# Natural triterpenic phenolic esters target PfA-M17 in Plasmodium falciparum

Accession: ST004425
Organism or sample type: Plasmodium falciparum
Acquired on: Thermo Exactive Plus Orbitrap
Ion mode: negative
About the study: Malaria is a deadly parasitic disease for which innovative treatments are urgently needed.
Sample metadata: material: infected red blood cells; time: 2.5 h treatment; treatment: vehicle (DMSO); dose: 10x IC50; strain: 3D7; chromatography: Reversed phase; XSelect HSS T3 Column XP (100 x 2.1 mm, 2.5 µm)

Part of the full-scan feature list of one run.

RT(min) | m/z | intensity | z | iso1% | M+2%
20.69 | 386.291 | 4.2e6 | 1 | 23 | 6
20.69 | 302.233 | 2.0e6 | 1 | 15 | -
20.70 | 481.400 | 2.9e6 | 1 | 29 | -
20.71 | 311.168 | 1.1e6 | 1 | 18 | -
20.72 | 523.374 | 5.0e6 | 1 | 30 | 6
20.72 | 465.332 | 1.8e6 | 1 | 29 | -
20.72 | 353.317 | 7.8e5 | 1 | 23 | -
20.72 | 526.458 | 6.7e5 | 1 | 29 | -
20.72 | 277.180 | 5.4e5 | - | - | -
20.74 | 357.239 | 2.0e6 | 1 | 20 | -
20.75 | 399.322 | 4.4e6 | 1 | 25 | -
20.75 | 354.264 | 2.3e6 | 1 | 21 | -
20.75 | 379.260 | 1.2e6 | 1 | 24 | -
20.75 | 439.281 | 1.0e6 | 1 | 27 | -
20.75 | 379.296 | 7.6e5 | 1 | 23 | -
20.75 | 271.227 | 6.7e5 | - | - | -
20.75 | 353.200 | 6.1e5 | - | - | -
20.76 | 262.181 | 2.1e6 | 1 | 17 | -
20.76 | 256.191 | 1.3e6 | 1 | 17 | -
20.76 | 459.299 | 1.3e6 | 1 | 27 | 29
20.77 | 466.364 | 9.6e5 | 1 | 30 | -
20.77 | 451.353 | 7.3e5 | 1 | 26 | -
20.80 | 439.317 | 3.3e6 | 1 | 25 | -
20.80 | 596.573 | 6.7e5 | 1 | 41 | -
20.80 | 493.364 | 5.9e5 | 1 | 31 | -
20.80 | 375.278 | 5.5e5 | - | - | -
20.81 | 449.302 | 2.4e6 | 1 | 25 | -
20.81 | 447.307 | 1.4e6 | - | - | -
20.81 | 403.296 | 1.2e6 | 1 | 16 | -
20.81 | 321.231 | 1.0e6 | - | - | -
20.81 | 373.307 | 9.4e5 | 1 | 20 | -
20.81 | 747.517 | 7.2e5 | 1 | 50 | -
20.81 | 485.278 | 6.2e5 | - | - | -
20.81 | 293.187 | 6.0e5 | - | - | -
20.81 | 322.238 | 1.4e6 | 1 | 24 | -
20.81 | 413.374 | 8.6e5 | 1 | 24 | -
20.82 | 269.223 | 5.2e6 | 1 | 16 | -
20.82 | 352.249 | 2.3e6 | 1 | 21 | -
20.82 | 380.280 | 7.2e5 | 1 | 25 | -
20.83 | 397.306 | 3.2e6 | 1 | 22 | -
20.83 | 264.196 | 1.5e6 | 1 | 18 | -
20.83 | 453.369 | 1.5e6 | 1 | 27 | -
20.84 | 404.304 | 1.7e6 | 1 | 13 | 33
20.84 | 373.262 | 1.5e6 | 1 | 22 | 35
20.84 | 455.348 | 1.3e6 | 1 | 25 | -
20.84 | 414.286 | 7.9e5 | 1 | 29 | -
20.85 | 359.255 | 4.5e6 | 1 | 19 | -
20.85 | 457.283 | 1.1e6 | 1 | 26 | 35
20.85 | 335.210 | 6.5e5 | - | - | -
20.85 | 368.328 | 6.5e5 | - | - | -
20.86 | 481.328 | 2.7e6 | 1 | 29 | -
20.86 | 390.265 | 1.9e6 | 1 | 23 | 10
20.86 | 445.307 | 1.5e6 | 1 | 24 | 21
20.86 | 385.343 | 6.3e5 | 1 | 23 | -
20.86 | 392.244 | 5.9e5 | - | - | -
20.87 | 337.286 | 3.8e6 | 1 | 22 | -
20.87 | 404.268 | 2.5e6 | 1 | 20 | 30
20.87 | 469.327 | 1.7e6 | 1 | 27 | -
20.87 | 458.315 | 7.3e5 | 1 | 21 | 32
20.88 | 456.344 | 7.2e5 | 1 | 27 | -
20.89 | 412.270 | 3.9e6 | 1 | 23 | -
20.90 | 407.327 | 1.9e6 | 1 | 28 | -
20.90 | 451.317 | 1.5e6 | 1 | 28 | -
20.92 | 453.333 | 2.9e6 | 1 | 30 | -
20.92 | 363.242 | 8.1e5 | 1 | 20 | 31
20.92 | 345.248 | 7.6e5 | 1 | 29 | -
20.92 | 482.359 | 7.4e5 | 1 | 27 | -
20.92 | 363.265 | 6.1e5 | - | - | -
20.94 | 429.332 | 2.6e6 | 1 | 28 | -
20.95 | 342.264 | 2.7e6 | 1 | 20 | -
20.95 | 443.304 | 2.4e6 | 1 | 31 | 30
20.95 | 443.385 | 2.2e6 | 1 | 26 | -
20.95 | 258.207 | 1.8e6 | 1 | 15 | -
20.95 | 779.625 | 8.4e5 | 1 | 60 | -
20.96 | 430.280 | 2.7e6 | 1 | 25 | -
20.96 | 477.315 | 2.4e6 | 1 | 21 | -
20.96 | 743.589 | 1.5e6 | 1 | 45 | -
20.96 | 432.312 | 1.4e6 | - | - | -
20.96 | 476.319 | 1.2e6 | - | - | -
20.96 | 407.268 | 2.3e6 | 1 | 18 | 29
20.96 | 483.379 | 1.3e6 | 1 | 26 | -
20.96 | 417.322 | 5.7e5 | - | - | -
20.96 | 417.288 | 5.6e5 | - | - | -
20.97 | 334.238 | 3.1e6 | 1 | 22 | -
20.97 | 357.275 | 1.5e6 | 1 | 24 | -
20.97 | 435.286 | 8.6e5 | 1 | 29 | 47
20.98 | 293.179 | 4.7e6 | 1 | 15 | 5
20.98 | 713.578 | 1.9e6 | 1 | 39 | -
20.98 | 656.521 | 1.4e6 | 1 | 36 | -
20.99 | 357.312 | 1.7e6 | 1 | 21 | -
20.99 | 376.262 | 1.2e6 | - | - | -
20.99 | 262.181 | 5.9e5 | - | - | -
21.00 | 626.510 | 4.5e6 | 1 | 37 | 8
21.00 | 346.240 | 3.5e6 | 1 | 17 | 6
21.00 | 390.247 | 2.6e6 | - | - | -
21.00 | 343.260 | 2.2e6 | - | - | -
21.00 | 389.251 | 1.3e6 | 1 | 16 | -
21.00 | 568.432 | 9.6e5 | 1 | 36 | -
21.00 | 417.333 | 9.2e5 | 1 | 29 | -
21.00 | 367.357 | 8.1e5 | - | - | -
21.00 | 345.243 | 6.4e5 | - | - | -
21.00 | 461.323 | 6.2e5 | 1 | 30 | 20
21.00 | 569.452 | 6.1e5 | 1 | 36 | -
21.01 | 341.280 | 5.7e6 | 1 | 20 | -
21.01 | 432.384 | 2.1e6 | 1 | 30 | -
21.02 | 325.184 | 1.3e6 | 1 | 20 | -
21.03 | 499.374 | 7.2e5 | - | - | -
21.03 | 390.289 | 5.5e5 | - | - | -
21.04 | 269.223 | 1.3e6 | 1 | 15 | -
21.05 | 324.254 | 7.0e5 | 1 | 22 | -
21.05 | 512.442 | 5.6e5 | - | - | -
21.07 | 465.332 | 4.8e6 | 1 | 30 | 4
21.07 | 399.358 | 1.4e6 | 1 | 29 | -
21.07 | 441.288 | 6.4e5 | 1 | 38 | 31
21.07 | 496.375 | 5.5e5 | 1 | 27 | -
21.08 | 343.296 | 1.4e6 | 1 | 19 | -
21.09 | 369.312 | 5.9e5 | - | - | -
21.11 | 401.337 | 7.5e5 | 1 | 23 | -
21.11 | 448.306 | 5.9e5 | 1 | 27 | -
21.11 | 334.238 | 3.1e6 | 1 | 22 | -
21.11 | 373.262 | 2.8e6 | 1 | 39 | 37
21.11 | 336.254 | 1.2e6 | 1 | 20 | -
21.11 | 451.353 | 7.9e5 | - | - | -
21.12 | 355.296 | 4.1e6 | 1 | 25 | -
21.12 | 621.531 | 1.1e6 | 1 | 37 | -
21.12 | 528.473 | 7.0e5 | 1 | 32 | -
21.12 | 387.322 | 6.9e5 | - | - | -
21.13 | 567.484 | 2.0e6 | 1 | 36 | -
21.13 | 344.259 | 1.6e6 | 1 | 13 | 75
21.13 | 389.263 | 1.3e6 | 1 | 19 | -
21.13 | 367.296 | 1.2e6 | 1 | 21 | -
21.13 | 639.542 | 8.5e5 | 1 | 38 | -
21.13 | 319.215 | 8.2e5 | - | - | -
21.13 | 388.267 | 6.4e5 | - | - | -
21.13 | 625.526 | 5.9e5 | 1 | 36 | -
21.14 | 697.620 | 6.0e5 | 1 | 43 | -
21.14 | 457.364 | 5.6e5 | 1 | 24 | -
21.15 | 468.332 | 7.1e5 | 1 | 30 | -
21.16 | 469.364 | 3.9e6 | 1 | 28 | 5
21.16 | 399.322 | 2.4e6 | 1 | 24 | -
21.16 | 475.391 | 2.2e6 | 1 | 23 | -
21.16 | 380.280 | 6.0e5 | - | - | -
21.17 | 425.301 | 4.5e6 | 1 | 26 | 5
21.17 | 384.275 | 2.6e6 | 1 | 22 | -
21.17 | 365.280 | 1.7e6 | 1 | 23 | -
21.17 | 428.348 | 1.5e6 | 1 | 26 | -
21.17 | 445.320 | 1.1e6 | 1 | 26 | 29
21.17 | 393.270 | 5.8e5 | 1 | 24 | -
21.20 | 369.275 | 2.4e6 | 1 | 21 | -
21.20 | 429.296 | 1.7e6 | 1 | 22 | -
21.20 | 468.380 | 7.4e5 | 1 | 29 | -
21.21 | 485.359 | 8.8e5 | 1 | 27 | -
21.21 | 405.252 | 6.1e5 | - | - | -
21.22 | 332.224 | 7.1e5 | - | - | -
21.22 | 311.222 | 6.8e5 | 1 | 17 | -
21.23 | 430.280 | 2.1e6 | 1 | 24 | -
21.23 | 443.385 | 1.5e6 | 1 | 29 | -
21.23 | 568.505 | 1.0e6 | 1 | 36 | -
21.23 | 464.362 | 9.0e5 | 1 | 23 | 24
21.23 | 488.406 | 5.7e5 | - | - | -
21.24 | 376.262 | 4.2e6 | 1 | 19 | 31
21.24 | 428.337 | 7.3e5 | 1 | 24 | -
21.25 | 486.390 | 1.9e6 | - | - | -
21.26 | 745.501 | 1.1e6 | 1 | 46 | -
21.27 | 646.187 | 4.2e6 | 1 | 41 | 8
21.27 | 443.304 | 1.5e6 | 1 | 26 | 30
21.27 | 399.359 | 9.8e5 | 1 | 28 | -
21.27 | 632.172 | 5.4e6 | 1 | 41 | 8
21.27 | 377.280 | 7.5e5 | 1 | 25 | -
21.28 | 672.187 | 6.7e5 | 1 | 40 | -
21.29 | 465.333 | 3.7e6 | 1 | 29 | -
21.29 | 393.312 | 7.9e5 | 1 | 26 | -
21.29 | 411.359 | 7.6e5 | 1 | 25 | -
21.29 | 337.205 | 6.8e5 | 1 | 17 | -
21.30 | 470.359 | 7.9e5 | - | - | -
21.30 | 368.280 | 7.6e5 | 1 | 21 | -
21.33 | 319.227 | 3.0e6 | 1 | 21 | -
21.33 | 399.286 | 1.9e6 | 1 | 20 | -
21.33 | 492.405 | 1.3e6 | 1 | 32 | -
21.34 | 427.317 | 1.4e6 | 1 | 24 | -
21.34 | 431.312 | 1.4e6 | 1 | 23 | 78
21.34 | 428.348 | 1.1e6 | 1 | 24 | -
21.34 | 407.268 | 8.0e5 | 1 | 22 | 29
21.34 | 487.394 | 5.7e5 | - | - | -
21.35 | 404.304 | 1.4e6 | - | - | -
21.35 | 476.395 | 9.9e5 | - | - | -
21.36 | 519.398 | 6.5e5 | - | - | -
21.36 | 426.305 | 5.8e5 | - | - | -
21.37 | 334.239 | 1.2e6 | 1 | 13 | -
21.38 | 474.395 | 9.7e5 | - | - | -
21.38 | 373.262 | 8.2e5 | 1 | 25 | -
21.38 | 447.335 | 7.0e5 | 1 | 23 | 22
21.39 | 397.306 | 5.2e6 | 1 | 23 | 3
21.39 | 475.391 | 3.8e6 | - | - | -
21.39 | 407.327 | 2.7e6 | 1 | 24 | -
21.39 | 526.458 | 1.5e6 | 1 | 34 | -
21.39 | 439.353 | 5.7e5 | 1 | 27 | -
21.40 | 423.322 | 3.2e6 | 1 | 25 | -
21.40 | 471.379 | 2.3e6 | 1 | 29 | -
21.40 | 441.332 | 1.3e6 | 1 | 24 | -
